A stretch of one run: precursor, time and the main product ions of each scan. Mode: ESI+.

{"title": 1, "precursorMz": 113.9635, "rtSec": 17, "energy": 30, "mzs": [69.873,79.900,55.195,94.215,71.255,65.977,57.588,58.784], "intensities": [1000,549,504,499,477,471,464,453]}

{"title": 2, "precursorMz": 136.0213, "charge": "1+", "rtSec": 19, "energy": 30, "mzs": [136.021,69.667,86.430,105.522,128.151,73.762,84.658,119.941], "intensities": [1000,697,353,324,320,320,292,277]}

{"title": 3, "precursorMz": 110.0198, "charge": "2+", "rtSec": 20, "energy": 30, "mzs": [93.948,93.941,171.308,87.363,108.004,60.294,73.506], "intensities": [1000,971,964,940,929,891,875]}

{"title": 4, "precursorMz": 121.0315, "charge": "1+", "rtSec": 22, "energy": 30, "mzs": [102.980,77.884,80.684,95.376,94.484,51.368,64.809], "intensities": [1000,917,908,853,788,784,771]}

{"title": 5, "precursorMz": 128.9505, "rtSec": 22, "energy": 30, "mzs": [93.344,72.464,106.464,120.353,58.135], "intensities": [1000,956,923,902,892]}

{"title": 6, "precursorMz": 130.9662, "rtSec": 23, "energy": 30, "mzs": [52.049,71.117,70.647], "intensities": [1000,905,899]}

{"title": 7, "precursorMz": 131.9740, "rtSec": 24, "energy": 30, "mzs": [72.938,54.272,93.111,50.437], "intensities": [1000,942,822,818]}

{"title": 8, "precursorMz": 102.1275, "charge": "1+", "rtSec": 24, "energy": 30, "mzs": [65.566,76.434,58.435,66.069], "intensities": [1000,934,921,876]}

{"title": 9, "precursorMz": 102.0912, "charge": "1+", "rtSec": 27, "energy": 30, "mzs": [51.297,57.080], "intensities": [1000,861]}

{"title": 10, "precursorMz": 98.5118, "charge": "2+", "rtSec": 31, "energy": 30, "mzs": [81.070,79.055,87.004,113.964,72.938,57.935,131.974,55.055,90.948,71.050,70.066,56.943,53.039,88.005,96.009,116.994,116.972,115.964], "intensities": [1000,318,232,189,165,158,147,136,98,97,89,78,75,72,71,56,50,49]}

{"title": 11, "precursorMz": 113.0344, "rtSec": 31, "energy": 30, "mzs": [52.781,104.035,63.799], "intensities": [1000,846,825]}

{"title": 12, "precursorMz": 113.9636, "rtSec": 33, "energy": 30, "mzs": [70.643,85.473,78.253,63.795,108.385,55.849,97.426], "intensities": [1000,886,844,801,798,784,773]}

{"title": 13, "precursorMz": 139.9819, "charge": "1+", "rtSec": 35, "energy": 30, "mzs": [116.966,139.982,80.945,74.577,90.361], "intensities": [1000,650,183,159,157]}

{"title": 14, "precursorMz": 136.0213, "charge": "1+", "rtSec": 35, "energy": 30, "mzs": [136.022,69.666,52.611,116.030,97.423,113.795,86.928,104.507,62.193,85.804,59.171,57.250], "intensities": [1000,417,278,261,257,255,250,245,244,239,239,234]}

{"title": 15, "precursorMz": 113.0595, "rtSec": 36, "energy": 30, "mzs": [104.771,58.155,65.325,56.503,91.482], "intensities": [1000,930,916,910,891]}

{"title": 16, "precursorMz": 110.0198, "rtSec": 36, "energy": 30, "mzs": [92.751,97.627,77.691,59.442], "intensities": [1000,988,950,838]}

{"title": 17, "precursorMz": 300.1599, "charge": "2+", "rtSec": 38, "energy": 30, "mzs": [84.081,81.034,240.129,273.145,210.128,231.123,260.010,282.150,110.071,218.984,216.118,128.070,255.134,249.134,264.139,130.086,127.039,246.129], "intensities": [1000,415,322,321,295,250,234,224,214,194,183,168,164,160,158,153,152,150]}

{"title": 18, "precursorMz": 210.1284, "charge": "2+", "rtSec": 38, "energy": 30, "mzs": [84.081,110.071,81.034,84.044,135.594,130.086,82.065,111.044,168.599,129.102,70.066,128.071,110.060,147.113,129.594,256.166,83.049,101.107], "intensities": [1000,421,288,156,153,123,97,92,91,89,88,79,75,70,70,59,56,47]}

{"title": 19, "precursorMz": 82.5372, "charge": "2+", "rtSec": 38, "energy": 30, "mzs": [71.030,82.537,80.035,100.024,71.530,62.024,118.035,72.028,94.045,80.535,101.025], "intensities": [1000,240,183,171,145,69,64,56,32,28,21]}

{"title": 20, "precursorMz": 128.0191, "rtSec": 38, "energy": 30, "mzs": [128.019,100.024,105.003,118.035,104.986], "intensities": [1000,776,625,358,330]}

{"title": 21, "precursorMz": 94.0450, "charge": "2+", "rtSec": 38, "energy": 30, "mzs": [71.030,80.035,82.537,71.530,72.028,100.024,68.050,91.542,62.024,80.535,83.038,94.045,118.035,81.033], "intensities": [1000,318,243,126,66,58,55,39,36,36,36,32,31,21]}

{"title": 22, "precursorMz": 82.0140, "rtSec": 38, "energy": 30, "mzs": [71.030,80.035,62.024,82.014], "intensities": [1000,250,55,38]}

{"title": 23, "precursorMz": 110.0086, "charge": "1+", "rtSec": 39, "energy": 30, "mzs": [59.936,96.734,57.394], "intensities": [1000,994,771]}

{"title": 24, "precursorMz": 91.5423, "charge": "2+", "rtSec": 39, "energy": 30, "mzs": [100.024,118.035,80.035,136.045,82.014,96.044,101.025,69.070,136.076,123.041,89.040,81.034,119.036,141.051,102.022,91.542,117.051,117.959], "intensities": [1000,738,310,197,157,144,121,121,100,99,88,88,86,81,72,60,58,54]}

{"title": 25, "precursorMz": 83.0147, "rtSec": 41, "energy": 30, "mzs": [71.030,80.035,72.028,81.033,62.024], "intensities": [1000,286,202,55,50]}

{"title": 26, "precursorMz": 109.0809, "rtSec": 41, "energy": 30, "mzs": [71.249,102.300,60.582,68.309,66.123], "intensities": [1000,685,676,667,652]}

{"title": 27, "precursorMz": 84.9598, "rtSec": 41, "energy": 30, "mzs": [69.070,84.960,67.055,56.965], "intensities": [1000,82,45,44]}

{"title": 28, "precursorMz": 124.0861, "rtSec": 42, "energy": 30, "mzs": [97.424,84.846,70.493,59.251], "intensities": [1000,759,706,651]}

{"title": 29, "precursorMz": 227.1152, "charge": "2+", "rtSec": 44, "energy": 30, "mzs": [110.071,84.081,156.077,168.042,182.093,70.066,210.090,81.034,72.081,128.071,181.108,90.977,211.144,164.082,209.089,130.086,116.070,84.045], "intensities": [1000,869,476,405,303,235,223,197,134,131,115,114,113,109,107,98,94,92]}

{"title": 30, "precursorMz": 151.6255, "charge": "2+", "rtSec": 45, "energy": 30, "mzs": [151.625,59.074,58.066,128.623,114.128,84.081,60.081,128.019,74.060,100.024,72.081,129.125,134.060,140.107,60.077,199.180,146.030,105.003], "intensities": [1000,823,688,211,149,115,102,91,88,42,34,31,29,25,24,23,19,18]}

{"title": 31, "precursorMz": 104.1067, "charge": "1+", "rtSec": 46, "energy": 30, "mzs": [57.933,65.933], "intensities": [1000,875]}

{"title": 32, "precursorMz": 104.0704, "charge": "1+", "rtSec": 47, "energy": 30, "mzs": [74.960,74.678,96.161,65.520,71.650], "intensities": [1000,998,880,877,824]}

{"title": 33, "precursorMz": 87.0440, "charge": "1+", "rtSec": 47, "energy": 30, "mzs": [87.044,70.037,69.034,70.066,69.053], "intensities": [1000,124,17,17,6]}

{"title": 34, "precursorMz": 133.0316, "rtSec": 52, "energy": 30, "mzs": [87.100,86.097,70.074,61.011,87.027,104.852,120.834,111.090,106.137], "intensities": [1000,294,111,104,98,79,79,79,71]}

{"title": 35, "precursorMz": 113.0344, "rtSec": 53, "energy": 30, "mzs": [76.507,50.391,74.437,63.504,75.342], "intensities": [1000,904,887,875,852]}

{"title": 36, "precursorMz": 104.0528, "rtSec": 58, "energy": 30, "mzs": [70.070,98.060,97.865,63.369], "intensities": [1000,703,677,641]}

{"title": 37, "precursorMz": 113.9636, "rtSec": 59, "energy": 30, "mzs": [69.031,97.424,51.197,52.812], "intensities": [1000,559,251,235]}

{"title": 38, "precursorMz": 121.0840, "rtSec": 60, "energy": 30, "mzs": [61.064,61.918,55.964,70.934,105.111,79.874,50.903,54.941,66.939,57.080,55.949,81.949,72.907,52.039,64.924,92.044,72.924,116.970], "intensities": [1000,984,937,936,923,920,912,909,868,863,849,846,829,781,764,755,755,748]}

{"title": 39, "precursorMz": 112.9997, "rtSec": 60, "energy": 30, "mzs": [110.522,51.150,70.820,69.464,52.516,66.283], "intensities": [1000,959,886,865,840,798]}

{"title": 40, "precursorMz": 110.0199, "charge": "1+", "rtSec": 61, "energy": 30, "mzs": [70.498,51.790,58.517,59.982], "intensities": [1000,936,829,686]}

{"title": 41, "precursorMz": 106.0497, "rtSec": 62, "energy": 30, "mzs": [69.006,97.424,52.382,89.187,50.491], "intensities": [1000,506,348,327,281]}

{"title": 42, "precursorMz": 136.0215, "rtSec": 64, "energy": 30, "mzs": [136.021,70.436,97.427,51.253,119.744,107.917,68.867,71.005], "intensities": [1000,417,392,310,304,298,282,271]}

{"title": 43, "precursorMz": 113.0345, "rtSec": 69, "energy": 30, "mzs": [60.276], "intensities": [1000]}

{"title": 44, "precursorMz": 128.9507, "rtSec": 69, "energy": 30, "mzs": [69.523,57.739,59.878], "intensities": [1000,792,742]}

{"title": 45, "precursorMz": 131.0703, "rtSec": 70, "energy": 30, "mzs": [97.425,87.526,86.097,95.302,119.682,85.892,56.199,74.184,70.056,94.303], "intensities": [1000,973,908,835,831,825,785,779,730,700]}

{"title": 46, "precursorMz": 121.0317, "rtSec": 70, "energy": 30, "mzs": [70.105,107.693,56.399,79.487,109.615,102.091,61.981], "intensities": [1000,605,534,501,501,477,439]}

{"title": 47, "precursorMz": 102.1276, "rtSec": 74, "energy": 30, "mzs": [70.272,53.863,90.692,71.471,99.312,91.093], "intensities": [1000,768,746,744,665,616]}

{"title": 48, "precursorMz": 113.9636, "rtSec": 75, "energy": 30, "mzs": [58.105,97.425,51.408,60.522,54.893,110.489,52.836], "intensities": [1000,994,956,936,934,907,805]}

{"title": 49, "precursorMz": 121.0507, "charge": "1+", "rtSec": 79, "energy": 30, "mzs": [68.508,97.427,67.133,97.422,114.532], "intensities": [1000,433,261,257,240]}

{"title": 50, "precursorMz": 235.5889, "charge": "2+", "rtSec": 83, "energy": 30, "mzs": [120.081,177.068,76.022,87.055,190.143,88.040,121.084,146.081,84.081,133.061,68.880,86.097,103.054,146.027,91.054,70.066,177.569,74.060], "intensities": [1000,196,125,119,109,95,81,77,71,63,59,53,52,50,46,45,43,43]}

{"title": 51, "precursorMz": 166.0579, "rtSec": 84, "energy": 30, "mzs": [120.081,121.084,103.054,131.049,124.047], "intensities": [1000,37,34,34,24]}

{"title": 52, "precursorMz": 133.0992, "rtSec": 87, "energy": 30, "mzs": [87.100,86.096,70.074,69.070], "intensities": [1000,219,118,21]}

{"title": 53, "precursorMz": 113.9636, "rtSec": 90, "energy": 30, "mzs": [68.222,97.427,103.289,51.018,83.309,70.172,66.402,57.457,101.737,100.318], "intensities": [1000,386,175,174,172,162,162,148,144,142]}

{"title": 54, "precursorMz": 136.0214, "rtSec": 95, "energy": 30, "mzs": [68.564,136.022,97.424,68.560,64.047,66.414,119.774,52.684,81.609], "intensities": [1000,653,612,542,336,298,297,280,276]}

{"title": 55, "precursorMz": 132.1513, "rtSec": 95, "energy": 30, "mzs": [86.097,97.473,88.101,70.699,111.155,58.533], "intensities": [1000,40,39,37,35,34]}

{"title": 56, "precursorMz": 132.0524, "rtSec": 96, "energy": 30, "mzs": [86.097,69.155,97.424,68.842], "intensities": [1000,147,77,51]}

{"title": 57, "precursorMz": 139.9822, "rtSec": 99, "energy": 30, "mzs": [116.966,139.982,80.945], "intensities": [1000,870,364]}

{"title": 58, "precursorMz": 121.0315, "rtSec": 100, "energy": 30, "mzs": [69.034,97.425,53.705,56.497,53.259], "intensities": [1000,931,487,471,393]}

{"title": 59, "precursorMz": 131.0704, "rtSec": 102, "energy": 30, "mzs": [86.097,69.005,97.426,69.008,114.691,80.733,80.179], "intensities": [1000,172,156,154,111,104,94]}

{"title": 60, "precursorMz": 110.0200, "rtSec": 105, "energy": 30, "mzs": [89.894,52.900,58.735], "intensities": [1000,884,820]}

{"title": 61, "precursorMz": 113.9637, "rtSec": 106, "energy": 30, "mzs": [97.426,54.570,60.033,96.474,65.708,103.948,54.788,56.679,85.560,59.896], "intensities": [1000,758,704,693,680,679,652,646,634,617]}

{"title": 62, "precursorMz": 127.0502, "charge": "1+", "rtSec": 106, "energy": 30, "mzs": [68.223,97.423,97.429,118.295,65.341,72.204], "intensities": [1000,511,448,287,267,235]}

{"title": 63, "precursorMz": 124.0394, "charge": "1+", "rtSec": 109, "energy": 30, "mzs": [65.052,63.379,56.516,65.727,66.209,55.291,109.005,97.138], "intensities": [1000,979,973,946,912,871,812,760]}

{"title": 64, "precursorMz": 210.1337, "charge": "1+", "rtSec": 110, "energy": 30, "mzs": [210.130,84.081,164.070,164.082,87.044,86.096,109.076,103.039,155.100,121.065,59.083,54.005], "intensities": [1000,712,553,437,422,392,345,304,282,264,253,209]}

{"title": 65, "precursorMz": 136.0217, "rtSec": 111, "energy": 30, "mzs": [136.022,71.512,51.639,102.886,55.971,59.661,51.360], "intensities": [1000,296,284,258,241,232,217]}

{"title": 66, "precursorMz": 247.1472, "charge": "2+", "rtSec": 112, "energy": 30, "mzs": [86.097,85.029,102.055,147.113,84.081,201.122,130.086,132.102,129.102,127.039,86.060,69.034,97.028,205.126,157.134,331.234,70.066,260.196], "intensities": [1000,261,201,190,181,163,160,107,104,99,91,89,86,81,80,79,70,65]}

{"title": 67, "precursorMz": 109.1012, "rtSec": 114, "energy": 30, "mzs": [68.263,97.424,81.965,52.451,50.459,92.128,73.640,63.727], "intensities": [1000,554,191,175,174,162,160,149]}

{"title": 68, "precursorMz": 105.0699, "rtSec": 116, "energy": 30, "mzs": [69.606,61.208,97.423,51.190], "intensities": [1000,478,463,448]}

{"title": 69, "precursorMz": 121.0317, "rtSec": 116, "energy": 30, "mzs": [69.684,97.426,118.681,107.289,91.305,84.833,62.839,83.138], "intensities": [1000,542,472,452,448,447,391,382]}

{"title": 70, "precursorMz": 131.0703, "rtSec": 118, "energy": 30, "mzs": [73.042], "intensities": [1000]}

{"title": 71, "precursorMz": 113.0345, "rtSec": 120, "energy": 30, "mzs": [103.374,84.901], "intensities": [1000,969]}

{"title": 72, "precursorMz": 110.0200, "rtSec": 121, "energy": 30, "mzs": [70.274,55.268,78.872,95.600,108.103], "intensities": [1000,674,650,644,572]}

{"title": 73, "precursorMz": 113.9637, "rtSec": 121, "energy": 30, "mzs": [97.426,69.248,69.251,83.697,56.688,75.073,70.052], "intensities": [1000,935,743,415,369,368,341]}

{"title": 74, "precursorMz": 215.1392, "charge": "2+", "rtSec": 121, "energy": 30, "mzs": [116.071,72.081,215.140,84.081,128.107,70.066,126.091,129.102,86.097,112.112,69.227,72.045,152.071,183.113,198.077,258.145,170.083,55.055], "intensities": [1000,530,249,207,134,113,104,69,58,53,50,48,46,38,33,29,29,29]}

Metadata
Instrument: Thermo Scientific Q Exactive Plus
